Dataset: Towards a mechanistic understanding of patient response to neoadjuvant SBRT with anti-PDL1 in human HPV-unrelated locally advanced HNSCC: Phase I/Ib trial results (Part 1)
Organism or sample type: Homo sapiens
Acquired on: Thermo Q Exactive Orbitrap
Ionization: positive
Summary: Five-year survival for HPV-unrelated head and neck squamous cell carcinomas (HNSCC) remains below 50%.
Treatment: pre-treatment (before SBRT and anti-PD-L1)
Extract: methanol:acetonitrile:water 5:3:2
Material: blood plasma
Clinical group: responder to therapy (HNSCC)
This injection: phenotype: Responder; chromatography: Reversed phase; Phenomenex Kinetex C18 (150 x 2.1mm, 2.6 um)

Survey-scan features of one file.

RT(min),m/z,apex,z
0.72,199.990,4.4e4,-
0.72,316.961,4.3e4,-
0.72,291.907,4.2e4,-
0.72,137.096,3.8e4,-
0.72,509.189,3.8e4,-
0.72,112.087,3.7e4,-
0.72,317.056,3.5e4,-
0.72,168.102,3.5e4,-
0.72,332.933,3.4e4,-
0.72,168.961,3.3e4,-
0.72,172.206,3.1e4,-
0.72,196.961,1.3e5,-
0.72,229.907,5.6e4,-
0.72,129.046,4.6e4,-
0.72,567.899,3.2e4,-
0.72,165.091,2.7e4,-
0.73,149.071,3.9e4,-
0.73,196.126,2.9e4,-
0.73,121.101,2.7e4,-
0.73,171.149,2.2e5,-
0.73,116.995,1.7e5,-
0.73,165.031,1.7e5,-
0.73,687.866,1.6e5,-
0.73,156.984,1.3e5,-
0.73,224.063,1.2e5,-
0.73,154.086,9.2e4,-
0.73,508.188,9.2e4,-
0.73,657.819,7.7e4,-
0.73,434.170,7.2e4,-
0.73,674.853,5.1e4,-
0.73,228.232,4.8e4,-
0.73,594.158,4.7e4,-
0.73,214.123,4.4e4,-
0.73,150.078,3.8e4,-
0.73,268.978,3.6e4,-
0.73,126.092,3.5e4,-
0.73,172.170,3.4e4,-
0.73,374.098,3.4e4,-
0.73,115.958,3.2e4,-
0.73,183.102,3.0e4,-
0.73,146.980,3.0e4,-
0.73,112.062,2.8e4,-
0.73,128.062,2.8e4,-
0.73,211.169,2.6e4,-
0.73,179.107,2.4e4,-
0.74,297.082,3.2e5,-
0.74,84.056,1.8e5,-
0.74,293.098,1.3e5,-
0.74,144.982,6.7e4,-
0.74,150.039,5.5e4,-
0.74,299.079,5.3e4,-
0.74,139.112,5.0e4,-
0.74,100.051,4.5e4,-
0.74,667.176,4.1e4,-
0.74,200.201,3.5e4,-
0.74,133.086,3.4e4,-
0.74,172.097,3.3e4,-
0.74,481.158,3.2e4,-
0.74,97.040,3.1e4,-
0.74,595.136,2.8e4,-
0.74,704.211,2.7e4,-
0.74,193.122,2.7e4,-
0.74,256.263,2.7e4,-
0.75,126.055,2.8e5,-
0.75,69.046,9.2e4,-
0.75,315.080,4.3e4,-
0.75,173.071,3.4e4,-
0.75,138.066,2.5e4,-
0.76,187.133,2.7e4,-
0.77,182.104,4.8e4,-
0.77,124.059,3.4e4,-
0.77,105.092,3.3e4,-
0.77,97.534,2.3e4,-
0.77,282.155,3.9e4,-
0.77,195.102,3.4e4,-
0.77,133.968,3.1e4,-
0.77,123.117,3.1e4,-
0.77,99.081,2.8e4,-
0.77,107.086,2.2e4,-
0.77,148.018,2.1e4,-
0.78,203.975,7.3e4,-
0.78,205.972,2.4e4,-
0.78,299.933,2.1e5,-
0.78,128.951,1.8e5,-
0.78,137.988,1.2e5,-
0.78,214.003,1.1e5,-
0.78,117.103,1.0e5,-
0.78,189.959,8.4e4,-
0.78,114.972,7.7e4,-
0.78,111.985,5.7e4,-
0.78,203.081,5.2e4,-
0.78,207.925,4.1e4,-
0.78,89.072,4.1e4,-
0.78,190.987,4.1e4,-
0.78,220.954,3.2e4,-
0.78,127.980,2.9e4,-
0.78,441.899,2.6e4,-
0.79,172.977,3.3e5,-
0.79,379.899,1.8e5,-
0.79,298.949,1.7e5,-
0.79,172.956,1.6e5,-
0.79,232.954,1.4e5,-
0.79,76.077,9.3e4,-
0.79,321.998,9.1e4,-
0.79,313.948,8.7e4,-
0.79,279.927,8.1e4,-
0.79,169.977,7.7e4,-
0.79,263.912,6.7e4,-
0.79,209.938,6.7e4,-
0.79,158.961,6.6e4,-
0.79,381.896,5.9e4,-
0.79,300.946,5.5e4,-
0.79,304.938,5.3e4,-
0.79,317.899,5.3e4,-
0.79,174.953,4.9e4,-
0.79,149.940,4.9e4,-
0.79,234.951,4.3e4,-
0.79,199.988,4.2e4,-
0.79,259.914,4.0e4,-
0.79,339.881,4.0e4,-
0.79,357.975,3.9e4,-
0.79,141.982,3.4e4,-
0.79,319.896,3.3e4,-
0.79,325.872,3.1e4,-
0.79,336.922,3.0e4,-
0.79,327.870,3.0e4,-
0.79,323.977,3.0e4,-
0.79,315.946,2.8e4,-
0.79,235.133,2.7e4,-
0.80,335.977,2.0e5,-
0.80,240.987,1.9e5,-
0.80,332.978,1.6e5,1
0.80,272.007,1.2e5,-
0.80,233.982,1.1e5,-
0.80,276.987,8.2e4,-
0.80,277.972,6.9e4,-
0.80,324.217,5.1e4,-
0.80,235.003,4.7e4,-
0.80,334.925,4.4e4,-
0.80,187.940,4.4e4,-
0.80,289.956,3.5e4,-
0.80,131.930,3.4e4,-
0.80,143.950,3.4e4,-
0.80,180.066,2.9e4,-
0.80,201.956,1.9e5,-
0.80,495.931,1.4e5,-
0.81,429.025,2.0e5,-
0.81,490.976,1.0e5,-
0.81,72.045,4.8e4,-
0.81,141.959,4.0e4,-
0.81,535.949,2.4e5,1
0.81,415.965,2.3e5,-
0.81,647.026,1.2e5,-
0.81,189.039,1.2e5,-
0.81,633.926,5.9e4,-
0.81,149.027,5.6e4,-
0.81,727.975,5.4e4,-
0.81,631.192,5.0e4,-
0.81,391.284,4.7e4,-
0.81,519.896,4.7e4,-
0.81,557.931,4.4e4,-
0.81,224.068,4.3e4,-
0.81,197.153,3.7e4,-
0.81,185.154,3.7e4,-
0.81,159.969,3.2e4,-
0.82,143.034,3.7e5,-
0.82,171.029,3.5e5,-
0.82,149.023,3.1e5,-
0.82,124.040,2.8e5,-
0.82,459.954,1.6e5,-
0.82,391.987,1.3e5,-
0.82,629.999,1.3e5,-
0.82,169.097,1.2e5,-
0.82,651.982,1.2e5,1
0.82,616.038,1.2e5,-
0.82,442.976,1.0e5,-
0.82,119.049,8.5e4,-
0.82,520.985,7.8e4,-
0.82,601.046,7.7e4,-
0.82,839.052,7.0e4,-
0.82,227.200,6.5e4,-
0.82,517.899,5.4e4,-
0.82,374.108,5.2e4,-
0.82,126.066,5.2e4,-
0.82,106.050,5.2e4,-
0.82,127.087,5.1e4,-
0.82,347.977,5.1e4,-
0.82,128.043,4.8e4,-
0.82,168.077,4.6e4,-
0.82,749.957,4.6e4,-
0.82,70.001,4.5e4,-
0.82,492.899,4.4e4,-
0.82,209.154,4.0e4,-
0.82,192.032,3.7e4,-
0.82,107.086,3.1e4,-
0.82,682.911,2.9e4,-
0.82,198.992,2.7e4,-
0.83,125.024,3.3e5,-
0.83,234.061,2.7e5,-
0.83,149.033,2.5e5,-
0.83,255.232,1.1e5,-
0.83,119.034,1.1e5,-
0.83,207.050,1.0e5,-
0.83,441.979,7.1e4,-
0.83,161.044,7.0e4,-
0.83,411.024,6.3e4,-
0.83,225.043,5.5e4,-
0.83,538.148,5.1e4,-
0.83,197.006,4.9e4,-
0.83,125.060,4.5e4,-
0.83,195.138,4.0e4,-
0.83,859.972,3.6e4,-
0.83,128.082,3.4e4,-
0.83,99.092,3.2e4,-
0.83,237.221,3.0e4,-
0.83,84.021,3.0e4,-
0.83,198.040,1.7e5,-
0.83,594.115,1.3e5,-
0.83,208.367,8.9e4,-
0.83,211.775,8.9e4,-
0.83,216.792,6.9e4,-
0.83,213.262,6.5e4,-
0.83,310.017,5.7e4,-
0.83,500.048,5.7e4,-
0.83,81.071,5.2e4,-
0.83,122.072,4.8e4,-
0.83,156.065,4.4e4,-
0.83,153.018,3.9e4,-
0.83,506.996,3.5e4,-
0.83,135.117,2.8e4,-
0.84,152.034,3.0e5,-
0.84,180.029,2.5e5,-
0.84,216.050,1.6e5,-
0.84,115.039,1.5e5,-
0.84,235.092,8.7e4,-
0.84,115.003,8.7e4,-
0.84,87.056,6.9e4,-
0.84,115.051,4.8e4,-
0.84,170.045,4.6e4,-
0.84,128.034,4.4e4,-
0.84,617.040,3.6e4,-
0.84,808.065,3.5e4,-
0.84,174.113,3.4e4,-
0.84,185.092,3.4e4,-
0.84,211.058,3.1e5,-
0.84,125.024,2.7e5,-
0.84,183.084,2.5e5,-
0.84,123.044,2.3e5,-
0.84,786.141,2.2e5,1
0.84,385.061,1.9e5,-
0.84,304.175,1.3e5,-
0.84,149.045,1.3e5,-
0.84,99.056,1.2e5,-
0.84,291.011,1.1e5,-
0.84,433.978,9.7e4,-
0.84,159.017,8.1e4,-
0.84,101.024,8.0e4,-
0.84,192.069,5.6e4,-
0.84,280.162,5.2e4,-
0.84,213.185,5.1e4,-
0.84,127.075,5.1e4,-
0.84,133.099,4.6e4,-
0.84,171.102,4.5e4,-
0.84,633.008,4.4e4,-
0.84,181.122,4.4e4,-
0.84,112.087,4.3e4,-
0.84,105.019,4.3e4,-
0.84,85.066,4.2e4,-
0.84,159.065,4.0e4,-
0.84,612.164,3.7e4,-
0.84,101.035,3.2e4,-
0.84,221.118,3.1e4,-
0.84,505.007,3.0e4,-
0.85,324.129,3.0e5,1
0.85,150.027,4.3e4,-
0.85,125.108,3.2e5,-
0.85,293.098,3.1e5,1
0.85,440.981,2.9e5,-
0.85,404.035,2.4e5,2
0.85,599.057,1.7e5,1
0.85,268.978,4.2e4,-
0.85,133.086,3.6e4,-
0.86,407.030,3.4e5,-
0.86,188.055,2.7e5,-
0.86,212.509,2.3e5,-
0.86,410.022,2.0e5,-
0.86,631.007,1.6e5,1
0.86,807.062,1.0e5,-
0.86,305.967,6.9e4,-
0.86,391.108,6.7e4,-
0.86,424.011,5.0e4,-
0.86,183.138,4.6e4,-
0.86,621.052,3.8e4,-
0.86,225.185,3.2e4,-
0.86,667.176,4.2e4,-
0.86,137.096,3.3e4,-
0.87,279.159,3.2e5,-
0.87,124.039,2.9e5,-
0.87,75.056,1.8e5,-
0.87,408.033,1.0e5,-
0.87,126.103,7.2e4,-
0.87,199.046,6.1e4,-
0.87,157.086,4.6e4,-
0.87,469.999,4.6e4,-
0.87,451.988,4.5e4,-
0.87,138.091,4.1e4,-
0.87,704.211,3.8e4,-
0.87,139.087,3.5e4,-
0.87,109.065,2.9e4,-
0.87,168.102,2.7e4,-
0.88,147.044,8.1e4,-
0.88,85.085,2.8e4,-
0.88,201.148,2.8e4,-
0.89,146.060,3.0e4,-
0.90,207.033,3.3e4,-
0.90,174.113,2.5e4,-
0.90,137.071,2.2e4,-
0.90,287.980,3.5e5,-
0.90,423.008,3.2e5,-
0.90,157.021,3.1e5,2
0.90,128.071,2.6e5,-
0.90,151.096,2.4e5,-
0.90,166.026,2.3e5,-
0.90,232.521,2.3e5,-
0.90,629.194,1.6e5,-
0.90,429.025,1.5e5,-
0.90,428.978,1.3e5,-
0.90,252.972,1.1e5,-
0.90,219.123,1.0e5,-
0.90,795.850,8.3e4,-
0.90,281.008,8.2e4,-
0.90,328.983,8.0e4,-
0.90,687.866,6.2e4,-
0.90,155.082,6.0e4,-
0.90,153.127,4.4e4,-
0.90,637.017,3.5e4,-
0.90,91.055,3.1e4,-
0.90,103.087,3.0e4,-
0.90,224.128,2.7e4,-
0.90,684.202,2.6e4,-
0.91,262.998,2.2e5,-
0.91,204.019,1.4e5,2
0.91,90.092,1.3e5,-
0.91,99.045,1.2e5,-
0.91,111.056,1.2e5,-
0.91,189.005,1.2e5,-
0.91,145.513,1.1e5,-
0.91,162.058,9.1e4,-
0.91,177.534,7.6e4,-
0.91,434.169,7.5e4,-
0.91,289.980,6.7e4,-
0.91,699.865,5.7e4,-
0.91,610.184,5.4e4,-
0.91,281.051,5.4e4,-
0.91,236.149,5.1e4,-
0.91,243.986,4.9e4,-
0.91,256.030,4.9e4,-
0.91,168.123,4.9e4,-
0.91,268.978,4.7e4,-
0.91,255.009,4.6e4,-
0.91,180.065,4.6e4,-
0.91,264.180,4.6e4,-
0.91,85.040,3.8e4,-
0.91,177.087,3.7e4,-
0.91,94.066,3.7e4,-
0.91,97.040,3.6e4,-
0.91,143.082,3.2e4,-
0.91,612.163,3.2e4,-
0.91,119.082,3.1e4,-
0.91,99.081,2.8e4,-
0.91,164.071,2.8e4,-
0.91,278.025,2.7e4,-
0.91,297.057,2.7e4,-
0.92,136.508,4.9e4,-
0.92,134.018,4.2e4,-
0.93,95.086,4.9e4,-
0.93,200.513,3.8e4,-
0.93,154.518,1.2e5,-
0.93,313.034,5.3e4,-
0.93,113.096,2.2e4,-
0.94,127.075,6.0e4,-
0.94,240.180,4.5e4,-
0.94,248.991,2.9e4,-
0.95,236.998,3.4e5,-
0.95,828.785,1.8e5,-
0.95,276.986,9.6e4,-
0.95,281.922,4.1e4,-
0.95,319.024,3.2e4,-
0.95,315.079,2.9e4,-
0.95,109.076,2.6e4,-
0.95,357.066,2.4e4,-
0.95,168.102,2.1e4,-
0.95,536.165,1.9e4,-
0.95,272.007,1.5e5,-
0.95,235.003,8.6e4,-
0.95,103.039,7.4e4,-
0.95,261.009,5.8e4,-
0.95,332.206,3.9e4,-
0.95,567.899,2.4e4,-
0.96,135.117,2.4e4,-
